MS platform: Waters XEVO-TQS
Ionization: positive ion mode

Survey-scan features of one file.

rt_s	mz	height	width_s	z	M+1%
575	253.949	3.5e6	31	-	-
575	254.013	3.4e6	10	-	-
575	181.651	3.3e6	21	-	-
576	254.269	4.5e6	17	-	-
576	199.710	4.1e6	8	-	-
576	116.202	4.0e6	21	-	-
576	199.134	3.7e6	17	-	-
576	120.557	3.6e6	11	-	-
576	238.900	3.5e6	13	-	-
576	121.646	3.3e6	13	-	-
576	148.991	3.0e6	22	-	-
577	254.141	4.8e6	29	-	-
577	279.498	3.7e6	19	-	-
577	152.898	3.5e6	15	-	-
577	115.626	3.4e6	16	-	-
577	238.836	3.3e6	13	-	-
578	140.858	3.7e6	11	-	-
578	134.070	3.2e6	6	-	-
579	164.169	2.8e6	19	-	-
579	73.934	2.5e6	8	-	-
580	153.026	3.0e6	6	-	-
581	200.094	4.2e6	12	-	-
581	141.114	2.9e6	12	-	-
581	133.942	2.8e6	16	-	-
582	166.346	3.3e6	9	-	-
582	227.310	2.9e6	7	-	-
582	174.159	2.7e6	7	-	-
583	167.371	4.3e6	15	-	-
583	254.397	3.7e6	11	-	-
583	141.243	3.6e6	13	-	-
583	176.913	3.5e6	14	-	-
583	182.548	3.0e6	9	-	-
583	188.952	2.4e6	7	-	-
584	216.552	3.7e6	20	-	-
584	152.962	3.7e6	10	-	-
584	199.774	3.3e6	6	-	-
584	73.869	2.9e6	5	-	-
585	158.405	3.0e6	14	-	-
586	110.695	4.3e6	17	-	-
586	73.805	3.7e6	6	-	-
586	160.711	3.3e6	8	-	-
587	218.601	3.1e6	30	-	-
587	152.770	3.0e6	7	-	-
587	115.562	2.7e6	13	-	-
587	123.695	2.6e6	12	-	-
587	148.799	2.5e6	8	-	-
588	176.656	3.0e6	7	-	-
588	344.875	2.5e6	7	-	-
590	146.686	3.6e6	7	-	-
590	189.016	2.3e6	4	-	-
591	166.538	3.3e6	10	-	-
591	176.785	2.7e6	13	-	-
591	134.198	2.7e6	8	-	-
592	140.730	3.8e6	15	-	-
592	148.927	3.7e6	8	-	-
593	73.869	3.1e6	6	-	-
594	183.637	4.2e6	14	-	-
594	164.041	3.0e6	8	-	-
595	175.120	2.4e6	7	-	-
596	161.095	3.0e6	13	-	-
